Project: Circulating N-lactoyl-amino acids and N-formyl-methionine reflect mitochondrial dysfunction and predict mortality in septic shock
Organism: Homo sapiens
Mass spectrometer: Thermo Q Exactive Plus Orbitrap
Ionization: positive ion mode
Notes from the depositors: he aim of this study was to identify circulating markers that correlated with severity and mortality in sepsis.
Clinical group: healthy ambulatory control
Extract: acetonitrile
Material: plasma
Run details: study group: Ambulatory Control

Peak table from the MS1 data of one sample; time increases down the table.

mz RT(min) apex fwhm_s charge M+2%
222.097 4.50 6.1e5 11 1 8
206.040 4.50 4.9e5 5 - -
129.102 4.50 4.2e5 7 - -
186.076 4.50 3.7e5 7 - -
138.055 4.50 3.0e5 8 - -
199.058 4.50 2.4e5 5 - -
585.270 4.50 1.3e5 8 1 -
126.055 4.50 1.2e5 12 - -
130.097 4.50 8.2e4 6 - -
260.053 4.52 1.3e6 7 1 9
262.038 4.52 9.4e5 10 - -
230.139 4.52 9.3e5 5 1 -
102.055 4.52 7.1e5 8 - -
128.071 4.52 6.7e5 26 - -
189.073 4.52 5.1e5 6 - -
218.149 4.52 3.2e5 6 - -
74.096 4.52 3.1e5 74 - -
87.063 4.52 2.9e5 5 - -
277.176 4.52 2.8e5 5 - -
192.102 4.52 2.2e5 6 - -
187.058 4.52 2.2e5 6 - -
121.040 4.52 1.8e5 5 - -
415.114 4.52 1.7e5 5 - -
284.020 4.52 1.6e5 7 - -
279.031 4.52 1.5e5 6 - -
321.078 4.52 1.2e5 6 - -
200.032 4.52 1.2e5 5 - -
73.076 4.52 9.0e4 8 - -
327.983 4.52 8.9e4 7 - -
277.085 4.52 8.5e4 6 - -
76.039 4.52 8.4e4 12 - -
434.165 4.52 7.7e4 13 - -
74.071 4.52 7.3e4 8 - -
592.369 4.52 7.1e4 6 - -
140.047 4.52 6.9e4 5 - -
264.034 4.52 6.3e4 6 - -
93.045 4.52 6.0e4 6 - -
386.124 4.52 5.8e4 6 - -
182.102 4.52 5.1e4 5 - -
285.106 4.52 4.8e4 5 - -
114.055 4.54 1.3e6 7 1 -
162.014 4.54 1.1e6 5 - -
132.066 4.54 7.6e5 6 - -
217.118 4.54 5.2e5 6 - -
154.047 4.54 4.7e5 6 - -
215.064 4.54 4.0e5 6 - -
239.100 4.54 3.7e5 6 - -
170.118 4.54 3.6e5 7 - -
359.124 4.54 2.1e5 10 - -
430.161 4.54 1.5e5 12 - -
204.044 4.54 1.1e5 6 - -
283.139 4.54 9.5e4 12 - -
231.038 4.54 9.5e4 5 - -
147.022 4.54 8.9e4 5 - -
399.128 4.54 7.1e4 14 - -
251.981 4.54 5.8e4 5 - -
136.048 4.54 5.0e4 5 - -
375.098 4.54 4.8e4 6 - -
171.076 4.54 4.8e4 7 - -
136.062 4.54 4.7e4 18 - -
209.996 4.54 4.6e4 5 - -
157.061 4.56 1.2e6 5 - -
200.128 4.56 7.6e5 7 1 -
194.022 4.56 6.7e5 8 1 -
166.975 4.56 4.9e5 4 - -
85.028 4.56 4.5e5 6 - -
261.217 4.56 3.8e5 5 - -
151.058 4.56 3.2e5 5 - -
148.043 4.56 3.1e5 6 - -
245.186 4.56 3.0e5 5 - -
251.075 4.56 2.8e5 5 - -
87.026 4.56 2.6e5 6 - -
240.121 4.56 2.1e5 6 - -
433.071 4.56 1.8e5 6 - -
102.037 4.56 1.7e5 5 - -
243.139 4.56 1.6e5 5 - -
267.049 4.56 1.3e5 5 - -
151.055 4.56 1.2e5 5 - -
147.118 4.56 1.2e5 6 - -
134.031 4.56 1.0e5 5 - -
189.123 4.56 9.8e4 13 - -
175.071 4.56 9.7e4 5 - -
219.136 4.56 8.9e4 7 - -
222.155 4.56 8.8e4 5 - -
220.151 4.56 8.3e4 5 - -
159.065 4.56 7.9e4 6 - -
263.089 4.56 7.3e4 6 - -
365.055 4.56 6.9e4 5 - -
501.198 4.56 6.3e4 11 - -
188.035 4.56 5.5e4 5 - -
202.994 4.56 5.2e4 19 - -
302.196 4.58 7.1e5 6 1 -
224.113 4.58 4.9e5 5 - -
306.002 4.58 4.3e5 8 1 -
247.079 4.58 4.2e5 4 - -
148.114 4.58 3.5e5 7 - -
203.053 4.58 1.9e5 5 - -
195.113 4.58 1.9e5 6 - -
356.141 4.58 1.0e5 6 - -
263.041 4.58 9.9e4 7 - -
263.054 4.58 7.3e4 10 - -
141.041 4.58 5.7e4 11 - -
104.104 4.60 1.2e6 6 - -
316.150 4.60 1.1e6 5 - -
153.022 4.60 2.6e5 10 - -
202.107 4.60 2.4e5 6 - -
350.121 4.60 2.1e5 8 - -
104.095 4.60 2.0e5 13 - -
344.207 4.60 1.8e5 5 - -
104.103 4.62 1.1e6 14 - -
299.136 4.64 6.9e5 5 - -
273.121 4.64 6.2e5 6 - -
128.953 4.64 4.1e5 7 - -
260.149 4.64 3.6e5 7 - -
275.197 4.64 3.1e5 6 - -
182.058 4.66 1.2e6 7 - -
404.275 4.66 6.1e5 5 - -
262.178 4.66 5.1e5 5 - -
325.152 4.66 4.8e5 5 - -
378.259 4.66 4.5e5 5 - -
328.139 4.66 2.5e5 9 - -
334.159 4.66 2.1e5 7 - -
71.798 4.66 1.5e5 6 - -
367.149 4.66 1.2e5 5 - -
343.222 4.68 3.1e5 7 - -
317.207 4.68 2.0e5 5 - -
248.199 4.68 1.9e5 9 - -
158.040 4.68 1.6e5 7 - -
82.065 4.68 1.5e5 6 - -
320.229 4.68 1.5e5 7 - -
152.068 4.70 1.3e6 6 - -
190.107 4.70 8.7e5 6 - -
144.043 4.70 8.3e5 8 - -
144.113 4.70 5.7e5 9 - -
118.123 4.70 3.1e5 24 - -
118.095 4.70 3.1e5 8 - -
346.244 4.70 2.0e5 7 - -
131.084 4.70 1.7e5 6 - -
71.073 4.70 1.5e5 8 - -
70.065 4.70 1.4e5 11 - -
104.100 4.72 1.5e5 13 - -
205.097 4.72 1.0e5 13 - -
228.010 4.74 8.1e5 9 - -
427.023 4.74 6.5e5 8 - -
98.096 4.74 5.5e5 6 - -
188.139 4.74 1.6e5 11 - -
616.070 4.74 1.6e5 7 - -
185.004 4.74 1.0e5 7 - -
94.065 4.76 1.3e6 5 - -
177.134 4.76 8.1e5 6 - -
175.108 4.76 7.4e5 8 - -
203.150 4.76 7.0e5 6 - -
244.079 4.76 6.9e5 11 1 -
433.031 4.76 6.7e5 9 - -
179.005 4.76 3.9e5 7 - -
277.212 4.76 3.2e5 6 - -
175.004 4.76 2.9e5 9 - -
243.984 4.76 2.5e5 7 - -
299.067 4.76 1.9e5 5 - -
449.005 4.76 1.7e5 8 - -
126.066 4.76 1.7e5 8 - -
156.077 4.76 1.4e5 12 - -
116.107 4.76 1.3e5 25 - -
172.083 4.76 1.0e5 6 - -
141.041 4.76 9.0e4 6 - -
91.054 4.77 1.3e6 7 1 -
134.118 4.77 1.2e6 6 1 -
204.063 4.77 1.2e6 6 1 -
95.049 4.77 7.8e5 6 - -
105.104 4.77 6.1e5 9 - -
799.109 4.77 5.0e5 8 1 -
118.065 4.77 4.3e5 6 - -
183.078 4.77 2.9e5 5 - -
121.065 4.77 2.6e5 6 - -
206.028 4.77 2.1e5 5 - -
258.108 4.77 1.9e5 5 - -
201.160 4.77 1.8e5 6 - -
251.197 4.77 1.4e5 4 - -
137.060 4.77 1.4e5 5 - -
323.000 4.77 1.3e5 9 - -
646.077 4.77 7.9e4 5 - -
144.097 4.79 9.3e5 5 - -
72.081 4.79 8.4e5 5 - -
226.045 4.79 5.0e5 7 - -
190.026 4.79 4.5e5 5 - -
148.114 4.79 3.4e5 8 - -
224.113 4.79 2.3e5 6 - -
169.060 4.79 2.3e5 7 - -
107.049 4.79 2.1e5 6 - -
348.068 4.79 1.5e5 7 - -
241.155 4.79 1.1e5 5 - -
153.066 4.79 9.8e4 36 - -
391.101 4.81 1.2e6 6 - -
122.081 4.81 8.4e5 12 - -
307.026 4.81 6.7e5 8 - -
160.037 4.81 6.3e5 7 - -
246.108 4.81 5.3e5 5 - -
246.095 4.81 4.6e5 6 - -
168.044 4.81 3.5e5 6 - -
241.079 4.81 3.4e5 6 - -
390.105 4.81 3.3e5 6 - -
196.108 4.81 3.3e5 5 - -
242.113 4.81 3.1e5 5 - -
349.073 4.81 2.9e5 6 - -
235.094 4.81 2.5e5 6 - -
495.075 4.81 2.1e5 8 - -
318.191 4.81 1.9e5 5 - -
181.046 4.81 1.4e5 8 - -
219.097 4.81 1.0e5 5 - -
245.124 4.81 7.7e4 7 - -
196.023 4.83 1.0e6 7 - -
279.084 4.83 7.2e5 7 - -
407.076 4.83 2.9e5 6 - -
291.105 4.83 2.8e5 5 - -
201.984 4.83 2.2e5 11 - -
299.158 4.83 2.0e5 4 - -
306.030 4.83 1.8e5 9 - -
337.109 4.83 1.8e5 5 - -
221.076 4.83 1.7e5 6 - -
213.085 4.83 1.0e5 6 - -
101.071 4.83 9.7e4 8 - -
216.030 4.83 8.5e4 6 - -
260.161 4.83 5.2e4 8 - -
103.050 4.83 4.9e4 8 - -
188.103 4.85 9.2e5 8 - -
341.168 4.85 8.7e5 3 - -
277.176 4.85 8.0e5 6 1 -
420.015 4.85 7.9e5 9 - -
110.060 4.85 6.5e5 5 - -
219.145 4.85 5.1e5 7 - -
118.130 4.85 4.9e5 7 - -
303.191 4.85 4.8e5 6 - -
118.094 4.85 4.5e5 6 - -
120.093 4.85 4.4e5 6 - -
441.997 4.85 3.2e5 3 - -
159.113 4.85 3.1e5 8 - -
162.050 4.85 2.7e5 11 - -
297.144 4.85 2.6e5 5 - -
307.096 4.85 2.0e5 5 - -
234.066 4.85 1.2e5 8 - -
175.071 4.85 1.2e5 7 - -
194.048 4.85 1.1e5 5 - -
275.054 4.85 1.1e5 6 - -
73.028 4.85 1.1e5 6 - -
209.073 4.85 1.1e5 9 - -
112.087 4.85 9.6e4 8 - -
146.980 4.85 8.1e4 11 - -
175.119 4.85 7.8e4 8 - -
305.064 4.85 7.7e4 6 - -
73.076 4.85 5.9e4 13 - -
77.006 4.85 5.3e4 5 - -
118.082 4.87 1.3e6 6 - -
398.033 4.87 1.2e6 8 1 11
263.197 4.87 5.6e5 6 - -
74.024 4.87 5.6e5 7 - -
88.076 4.87 5.3e5 12 - -
273.018 4.87 4.2e5 8 - -
234.027 4.87 3.9e5 7 - -
315.127 4.87 3.7e5 6 - -
73.078 4.87 2.0e5 7 - -
596.546 4.87 2.0e5 6 - -
147.076 4.87 1.3e5 12 - -
217.118 4.87 1.2e5 5 - -
96.081 4.87 1.1e5 5 - -
155.082 4.87 9.0e4 8 - -
200.004 4.87 7.4e4 12 - -
97.040 4.87 6.5e4 19 - -
237.087 4.87 5.4e4 9 - -
493.130 4.89 9.9e5 6 - -
108.011 4.89 7.7e5 3 - -
618.145 4.89 5.4e5 6 - -
130.050 4.89 4.1e5 7 - -
98.035 4.89 3.8e5 8 - -
648.062 4.89 3.8e5 6 1 -
795.059 4.89 3.5e5 7 - -
143.049 4.89 3.3e5 7 - -
115.061 4.89 2.9e5 9 - -
137.027 4.89 2.8e5 5 - -
585.555 4.89 2.7e5 5 - -
534.038 4.89 2.5e5 6 - -
586.552 4.89 1.8e5 6 - -
140.071 4.89 1.6e5 5 - -
533.111 4.89 1.3e5 6 - -
236.022 4.89 1.2e5 6 - -
471.531 4.89 1.2e5 5 - -
283.082 4.89 1.1e5 6 - -
96.044 4.89 7.5e4 8 - -
147.113 4.89 7.4e4 9 - -
89.071 4.89 5.5e4 9 - -
251.037 4.91 1.2e6 6 - -
167.049 4.91 6.8e5 7 - -
127.021 4.91 4.0e5 7 - -
158.081 4.91 3.4e5 6 - -
104.082 4.91 3.3e5 8 - -
501.066 4.91 2.6e5 5 - -
376.051 4.91 2.1e5 6 - -
188.128 4.91 2.0e5 5 - -
169.061 4.91 1.9e5 9 - -
127.019 4.91 1.9e5 6 - -
626.080 4.91 1.8e5 5 - -
120.102 4.91 1.8e5 7 - -
765.140 4.91 1.2e5 5 - -
294.155 4.93 1.0e6 7 - -
300.175 4.93 6.1e5 7 - -
125.071 4.93 3.1e5 7 - -
132.066 4.93 2.3e5 6 - -
381.105 4.93 1.6e5 9 - -
90.091 4.93 1.4e5 30 - -
316.137 4.95 1.1e6 7 1 -
154.047 4.95 8.9e5 5 - -
114.055 4.95 7.2e5 6 - -
322.157 4.95 7.2e5 5 - -
170.042 4.95 4.1e5 5 - -
239.091 4.95 3.4e5 5 - -
295.001 4.95 2.6e5 6 - -
163.978 4.95 1.8e5 16 - -
92.037 4.95 9.7e4 16 - -
76.039 4.95 6.8e4 15 - -
145.049 4.97 1.1e6 5 - -
347.217 4.97 9.2e5 5 - -
102.091 4.97 6.8e5 9 - -
229.124 4.97 6.6e5 7 - -
321.202 4.97 5.3e5 5 - -
242.079 4.97 5.3e5 5 - -
104.992 4.97 3.6e5 7 - -
316.982 4.97 3.4e5 7 - -
363.212 4.97 3.0e5 6 - -
185.960 4.97 3.0e5 8 - -
441.996 4.97 2.6e5 6 - -
350.049 4.97 2.0e5 9 - -
463.979 4.97 1.7e5 6 - -
208.140 4.97 1.4e5 5 - -
180.102 4.97 1.1e5 7 - -
141.066 4.99 1.1e6 5 - -
167.031 4.99 8.3e5 7 - -
100.112 4.99 4.1e5 7 - -
608.312 4.99 3.5e5 5 - -
254.111 4.99 2.4e5 10 - -
171.081 4.99 1.1e5 13 - -
73.088 4.99 6.7e4 8 - -
246.095 5.01 7.5e5 6 - -
100.076 5.01 7.3e5 10 - -
204.145 5.01 3.8e5 7 - -
252.115 5.01 3.5e5 5 - -
230.152 5.01 3.4e5 6 - -
249.073 5.01 3.4e5 5 - -
136.022 5.01 1.9e5 105 - -
82.065 5.01 1.8e5 9 - -
84.081 5.03 8.8e5 8 - -
198.074 5.03 6.2e5 3 - -
197.090 5.03 6.2e5 5 - -
116.079 5.03 5.8e5 7 - -
251.136 5.03 5.6e5 5 - -
116.055 5.03 5.2e5 6 - -
204.030 5.03 5.1e5 8 - -
208.094 5.03 4.7e5 5 - -
160.037 5.03 4.5e5 6 - -
198.053 5.03 3.9e5 5 - -
228.086 5.03 3.5e5 5 - -
410.064 5.03 3.2e5 5 - -
188.176 5.03 2.6e5 26 - -
430.161 5.03 2.0e5 12 - -
192.069 5.03 1.9e5 8 - -
166.084 5.05 1.2e6 5 - -
195.074 5.05 1.1e6 6 - -
158.092 5.05 1.1e6 6 - -
199.069 5.05 1.0e6 5 - -
231.134 5.05 6.3e5 5 - -
112.087 5.05 6.2e5 5 - -
176.092 5.05 5.2e5 6 - -
162.112 5.05 5.1e5 6 - -
189.087 5.05 4.2e5 6 - -
157.097 5.05 4.0e5 12 - -
227.063 5.05 3.3e5 3 - -
359.124 5.05 3.0e5 16 - -
307.065 5.05 2.4e5 3 - -
304.150 5.05 2.4e5 6 - -
221.025 5.05 1.4e5 14 - -
413.096 5.05 1.3e5 9 - -
95.060 5.07 1.1e6 6 - -
211.077 5.07 7.4e5 14 - -
395.156 5.07 5.1e5 14 - -
176.128 5.07 5.1e5 6 - -
221.042 5.07 4.4e5 6 - -
398.033 5.07 3.0e5 5 - -
199.085 5.07 2.7e5 3 - -
180.077 5.07 2.6e5 3 - -
98.060 5.07 2.2e5 15 - -
150.000 5.07 1.9e5 7 - -
401.142 5.07 1.7e5 6 - -
182.048 5.09 1.1e6 10 - -
170.079 5.09 1.1e6 7 - -
178.053 5.09 9.7e5 5 - -
145.097 5.09 9.7e5 7 - -
174.124 5.09 7.8e5 6 - -
174.087 5.09 7.1e5 19 - -
118.123 5.09 6.7e5 10 - -
288.084 5.09 4.6e5 6 - -
230.113 5.09 3.9e5 5 - -
251.036 5.09 2.7e5 6 - -
